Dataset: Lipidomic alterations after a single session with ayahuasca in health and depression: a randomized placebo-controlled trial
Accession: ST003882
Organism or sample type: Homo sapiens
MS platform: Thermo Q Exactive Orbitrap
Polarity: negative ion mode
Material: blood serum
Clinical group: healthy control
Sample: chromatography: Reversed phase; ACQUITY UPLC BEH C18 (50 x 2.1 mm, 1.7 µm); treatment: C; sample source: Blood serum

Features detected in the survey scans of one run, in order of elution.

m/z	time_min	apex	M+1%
327.2539	4.41	8.9e4	-
410.1622	4.41	8.0e4	-
145.0870	4.41	7.7e4	-
127.9964	4.41	7.5e4	-
396.8763	4.41	7.3e4	-
298.2467	4.41	7.1e4	-
419.2831	4.42	1.8e5	-
455.2138	4.42	1.7e5	-
270.8986	4.42	1.5e5	-
449.2761	4.42	1.1e5	-
349.2363	4.42	8.4e4	-
423.2604	4.43	1.5e5	35
357.1918	4.43	9.2e4	-
494.8280	4.43	8.8e4	-
490.2495	4.43	8.2e4	-
341.2697	4.43	7.8e4	-
141.0115	4.44	2.6e5	-
445.2553	4.44	1.9e5	-
141.0615	4.44	1.3e5	-
217.0888	4.44	1.2e5	-
334.9927	4.44	7.5e4	-
139.0070	4.44	7.2e4	-
544.2866	4.46	8.4e4	-
448.8463	4.46	7.2e4	-
216.9886	4.47	1.0e5	-
817.5797	4.48	1.6e5	-
230.0280	4.49	7.5e4	-
111.0200	4.49	7.0e4	-
240.9454	4.49	7.0e4	-
300.2625	4.51	8.7e4	-
406.9361	4.51	7.3e4	-
169.0170	4.52	7.4e4	-
129.0194	4.53	8.3e4	-
226.1450	4.53	7.6e4	-
141.0117	4.56	2.3e5	-
176.9809	4.56	7.3e4	-
149.0607	4.57	8.2e4	-
376.8914	4.57	7.3e4	-
345.1555	4.57	7.2e4	-
142.9098	4.58	9.1e4	-
112.0016	4.58	8.4e4	-
261.1344	4.58	7.3e4	-
255.1238	4.58	7.0e4	-
123.0564	4.59	8.0e4	-
111.0200	4.59	7.6e4	-
136.0166	4.59	7.5e4	-
254.9066	4.59	7.2e4	-
146.9719	4.61	1.3e5	-
496.3133	4.62	8.5e4	-
175.0975	4.62	8.4e4	-
225.1496	4.62	7.1e4	-
418.9130	4.63	8.8e4	-
149.0094	4.63	7.4e4	-
316.9248	4.65	8.8e4	-
418.3256	4.65	8.2e4	-
255.1239	4.65	7.7e4	-
131.0614	4.67	9.9e4	-
375.2752	4.68	1.4e5	-
313.1653	4.68	9.1e4	-
253.1445	4.68	7.2e4	-
470.2608	4.69	1.0e5	-
234.9287	4.69	8.0e4	-
301.1655	4.69	7.7e4	-
130.9922	4.70	1.5e5	-
564.3438	4.70	1.4e5	43
512.8386	4.70	1.0e5	-
155.1077	4.70	7.7e4	-
303.1451	4.70	6.9e4	-
225.1133	4.71	7.3e4	-
520.2812	4.71	7.0e4	-
147.9702	4.73	7.5e4	-
274.9621	4.74	7.5e4	-
130.0873	4.76	7.8e4	-
300.9122	4.76	7.6e4	-
141.0920	4.78	1.0e5	-
113.0608	4.78	9.0e4	-
602.3462	4.78	8.5e4	-
358.9489	4.78	7.5e4	-
431.2283	4.78	7.5e4	-
141.0244	4.79	1.2e5	-
149.0094	4.79	7.1e4	-
369.3010	4.80	8.0e4	-
231.9433	4.80	7.2e4	-
333.1553	4.80	7.0e4	-
307.2643	4.81	3.7e5	-
387.2026	4.81	8.1e4	-
125.9000	4.83	1.0e5	-
412.8740	4.83	7.8e4	-
139.0230	4.83	7.4e4	-
140.9735	4.84	1.1e5	-
213.0156	4.84	7.3e4	-
229.1079	4.85	7.4e4	-
371.2075	4.85	7.2e4	-
218.9633	4.87	9.1e4	-
508.8127	4.87	9.0e4	-
291.0075	4.87	7.6e4	-
626.3464	4.89	1.9e5	-
217.0864	4.89	1.1e5	-
357.1919	4.89	8.8e4	-
211.9315	4.89	8.0e4	-
405.2130	4.89	7.2e4	-
142.9098	4.90	8.9e4	-
461.2396	4.91	8.0e4	-
313.1294	4.91	7.5e4	-
365.2365	4.91	6.9e4	-
197.9631	4.92	1.9e5	-
418.9674	4.92	7.2e4	-
279.9179	4.94	1.4e5	-
327.2543	4.94	7.3e4	-
176.9809	4.95	9.1e4	-
139.0231	4.95	7.5e4	-
146.9597	4.97	1.4e5	-
209.0043	4.97	9.9e4	-
356.9770	4.97	7.9e4	-
147.0137	4.97	7.2e4	-
341.1964	4.97	6.9e4	-
125.9000	4.98	9.3e4	-
343.1761	4.98	9.1e4	-
192.1394	5.00	6.9e4	-
122.0329	5.01	9.7e4	-
406.9361	5.01	8.0e4	-
472.9170	5.01	6.9e4	-
255.1239	5.02	7.7e4	-
219.9991	5.02	7.6e4	-
259.1552	5.03	8.5e4	-
142.9098	5.03	7.3e4	-
163.0400	5.05	9.6e4	-
259.1187	5.05	8.1e4	-
169.9358	5.05	7.2e4	-
237.9506	5.07	8.7e4	-
345.1554	5.07	8.4e4	-
512.8384	5.07	8.3e4	-
300.2626	5.07	7.5e4	-
320.9971	5.07	7.2e4	-
141.0261	5.08	7.3e4	-
424.8563	5.10	9.6e4	-
547.3111	5.10	9.1e4	-
552.3307	5.10	8.2e4	-
453.2887	5.10	7.2e4	-
578.3460	5.11	2.6e5	-
316.9249	5.12	9.3e4	-
283.1915	5.13	8.6e4	-
291.0076	5.13	7.2e4	-
457.9985	5.14	9.0e4	-
508.8131	5.14	7.3e4	-
241.1808	5.16	1.0e5	-
130.0872	5.16	7.0e4	-
216.9890	5.17	1.4e5	-
229.1079	5.17	7.6e4	-
415.2336	5.17	7.4e4	-
184.0980	5.17	7.2e4	-
672.2715	5.18	8.8e4	-
286.9508	5.18	7.4e4	-
418.9130	5.19	9.1e4	-
206.9803	5.19	7.8e4	-
681.2961	5.21	2.0e5	-
375.2752	5.21	1.9e5	-
698.2865	5.21	1.9e5	-
407.2651	5.21	9.9e4	-
171.0663	5.21	7.1e4	-
671.2679	5.22	1.8e5	-
279.9179	5.22	8.8e4	-
205.1598	5.23	1.1e5	-
333.1555	5.23	7.5e4	-
146.9720	5.24	1.2e5	-
141.0627	5.24	9.9e4	-
378.9850	5.26	8.6e4	-
291.0077	5.26	8.2e4	-
225.1134	5.26	7.8e4	-
428.9150	5.26	7.2e4	-
567.2245	5.27	1.1e5	-
352.9484	5.27	7.3e4	-
157.9942	5.27	7.3e4	-
295.2643	5.28	1.6e5	-
165.0408	5.28	8.2e4	-
547.2609	5.29	2.7e5	-
183.0046	5.29	7.8e4	-
146.9612	5.30	1.0e5	-
412.9503	5.30	9.3e4	-
175.0975	5.30	7.5e4	-
286.9510	5.30	7.4e4	-
233.9786	5.32	9.0e4	-
347.8781	5.32	7.6e4	-
624.2361	5.32	7.0e4	-
548.2584	5.35	1.3e5	-
512.8384	5.37	8.9e4	-
211.9313	5.37	7.3e4	-
215.1653	5.37	7.2e4	-
140.9722	5.40	1.4e5	-
216.9177	5.40	1.4e5	-
377.0045	5.40	1.3e5	-
431.0300	5.40	9.5e4	-
158.9754	5.42	3.8e5	-
618.2990	5.42	3.4e5	-
282.9713	5.42	1.6e5	-
207.0122	5.42	1.6e5	-
382.0294	5.42	1.4e5	-
185.0277	5.42	9.5e4	-
126.9872	5.42	9.2e4	-
301.1657	5.42	9.1e4	-
287.0448	5.42	8.9e4	-
257.1031	5.42	8.3e4	-
184.0979	5.42	7.4e4	-
390.3142	5.43	3.7e5	-
280.9741	5.43	3.3e5	-
312.1723	5.43	3.0e5	-
619.3006	5.43	2.2e5	-
265.1480	5.43	2.1e5	-
613.5413	5.43	1.8e5	-
340.2033	5.43	1.7e5	-
690.5598	5.43	1.6e5	-
339.2905	5.43	1.5e5	-
372.2754	5.43	1.4e5	-
299.1497	5.43	1.4e5	-
423.3849	5.43	1.4e5	-
327.2542	5.43	1.3e5	-
361.0122	5.43	1.2e5	-
300.0809	5.43	1.2e5	-
562.9972	5.43	1.1e5	-
217.1080	5.43	1.1e5	-
341.1963	5.43	1.0e5	-
483.3103	5.43	8.8e4	-
213.1135	5.43	8.6e4	-
445.2426	5.43	8.5e4	-
227.0926	5.43	8.3e4	-
449.0975	5.43	8.1e4	-
361.1870	5.43	7.8e4	-
591.2797	5.44	3.9e5	50
377.0583	5.44	3.8e5	24
392.2657	5.44	3.4e5	-
615.3244	5.44	3.2e5	45
513.3027	5.44	2.9e5	35
467.2863	5.44	2.5e5	-
661.5265	5.44	2.5e5	38
585.5099	5.44	2.4e5	-
541.3236	5.44	2.2e5	-
389.0789	5.44	2.0e5	-
445.2574	5.44	1.9e5	-
689.5572	5.44	1.9e5	-
437.2760	5.44	1.8e5	-
425.0536	5.44	1.5e5	-
285.2069	5.44	1.5e5	-
430.9912	5.44	1.5e5	-
531.2843	5.44	1.4e5	-
157.0505	5.44	1.3e5	-
259.1187	5.44	1.3e5	-
257.1396	5.44	1.2e5	-
183.0332	5.44	1.1e5	-
327.1807	5.44	1.1e5	-
437.0251	5.44	9.8e4	-
137.0246	5.44	9.6e4	-
112.0016	5.44	9.5e4	-
778.5864	5.44	9.2e4	-
301.1297	5.44	9.2e4	-
122.0329	5.44	9.1e4	-
369.3010	5.44	8.8e4	-
568.9476	5.44	8.4e4	-
245.1030	5.44	8.3e4	-
331.1763	5.44	8.1e4	-
213.0155	5.44	8.0e4	-
371.1711	5.44	7.5e4	-
297.2799	5.44	7.3e4	-
141.0112	5.45	2.7e5	-
217.0869	5.45	1.6e5	-
382.0127	5.45	1.5e5	-
357.1920	5.45	1.0e5	-
259.1554	5.45	1.0e5	-
255.1238	5.45	8.7e4	-
289.1299	5.45	8.7e4	-
229.0447	5.45	8.2e4	-
173.0454	5.45	8.0e4	-
452.0725	5.45	7.9e4	-
381.0331	5.46	1.7e5	-
283.1918	5.46	1.5e5	-
300.2626	5.46	7.8e4	-
359.2076	5.46	7.6e4	-
471.2630	5.46	7.6e4	-
305.1607	5.46	7.3e4	-
496.3132	5.48	1.8e5	-
510.3287	5.48	1.5e5	49
381.3373	5.48	1.4e5	-
401.2182	5.48	1.2e5	-
483.2630	5.48	1.1e5	-
415.2339	5.48	1.0e5	-
298.1565	5.48	9.9e4	-
202.9966	5.48	9.7e4	-
111.0201	5.48	9.5e4	-
231.0874	5.48	9.3e4	-
333.1558	5.48	8.9e4	-
171.0663	5.48	7.7e4	-
522.2392	5.48	7.2e4	-
132.8679	5.49	4.0e5	-
125.9001	5.49	1.4e5	-
194.9280	5.49	9.7e4	-
139.0071	5.49	9.4e4	-
453.2883	5.50	1.1e5	-
187.1340	5.50	1.1e5	-
223.0282	5.50	7.2e4	-
146.9603	5.51	1.2e5	-
320.9972	5.51	7.1e4	-
818.5894	5.53	1.2e5	-
336.8939	5.53	8.3e4	-
182.9886	5.53	7.1e4	-
142.9097	5.55	7.3e4	-
149.0607	5.55	7.0e4	-
221.9994	5.56	1.0e5	-
216.9887	5.57	1.3e5	-
512.8382	5.57	1.1e5	-
329.1606	5.57	1.0e5	-
564.3305	5.57	1.0e5	-
435.8611	5.57	7.5e4	-
331.1760	5.57	7.0e4	-
660.3493	5.59	1.6e5	34
155.1077	5.59	9.3e4	-
175.0976	5.59	7.4e4	-
149.0094	5.60	8.5e4	-
358.9507	5.60	7.4e4	-
146.9719	5.61	1.2e5	-
356.9772	5.61	7.5e4	-
444.8637	5.61	7.0e4	-
424.8563	5.64	1.1e5	-
117.0558	5.64	8.8e4	-
146.9185	5.64	6.9e4	-
183.0046	5.65	9.8e4	-
274.9622	5.65	9.2e4	-
336.9520	5.65	7.9e4	-
352.9487	5.66	7.6e4	-
343.1763	5.66	7.6e4	-
457.9983	5.67	1.0e5	-
241.1808	5.70	1.1e5	-
418.9130	5.71	8.2e4	-
209.9690	5.73	4.5e5	-
279.9181	5.73	1.8e5	-
842.5911	5.73	6.9e4	-
360.1930	5.75	1.4e5	-
146.9723	5.75	1.1e5	-
227.0924	5.75	9.3e4	-
229.1443	5.75	8.1e4	-
169.0170	5.75	6.9e4	-
216.9192	5.77	1.2e5	-
125.0431	5.77	9.2e4	-
423.3844	5.77	7.4e4	-
141.0116	5.78	2.3e5	-
229.1079	5.78	8.1e4	-
209.0044	5.78	7.4e4	-
141.0262	5.78	6.9e4	-
259.1189	5.79	8.6e4	-
424.8563	5.81	8.5e4	-
219.9991	5.82	9.8e4	-
221.8004	5.82	9.4e4	-
231.0873	5.82	7.9e4	-
327.2542	5.82	7.2e4	-
403.1972	5.83	9.0e4	-
412.9504	5.83	8.0e4	-
689.5576	5.84	2.3e5	49
327.1807	5.84	8.2e4	-
112.0016	5.84	7.9e4	-
333.1555	5.84	7.9e4	-
173.0454	5.84	7.3e4	-
217.0170	5.86	1.3e5	-
523.2562	5.86	1.1e5	-
447.2709	5.86	9.0e4	-
301.0777	5.86	7.8e4	-
314.8735	5.86	7.1e4	-
251.1482	5.86	7.0e4	-
346.8786	5.87	3.0e5	-
421.2994	5.87	1.5e5	-
256.9194	5.87	1.3e5	-
142.0121	5.87	1.1e5	-
217.0860	5.87	1.0e5	-
415.2336	5.87	7.9e4	-
283.1361	5.87	7.3e4	-
283.2511	5.88	1.3e5	-
433.9552	5.88	1.2e5	-
301.0107	5.88	9.8e4	-
352.9487	5.88	8.1e4	-
189.0074	5.88	7.7e4	-
378.9850	5.91	1.0e5	-
211.9313	5.91	7.4e4	-
216.9165	5.92	1.3e5	-
239.1288	5.92	1.2e5	-
241.1445	5.92	9.9e4	-
233.9785	5.92	8.5e4	-
418.9133	5.92	7.9e4	-
539.3461	5.92	7.1e4	-
435.8607	5.93	7.4e4	-
572.8044	5.93	7.3e4	-
391.3159	5.95	8.7e4	-
188.9718	5.95	8.3e4	-
356.9772	5.95	7.9e4	-
172.1060	5.95	7.8e4	-
297.2800	5.95	7.5e4	-
347.8781	5.97	8.5e4	-
469.3110	5.97	7.4e4	-
141.0113	5.98	2.5e5	-
415.3067	5.98	2.2e5	-
141.0610	5.98	1.2e5	-
229.0447	5.98	8.0e4	-
253.1444	5.98	6.9e4	-
121.9441	5.99	4.2e5	-
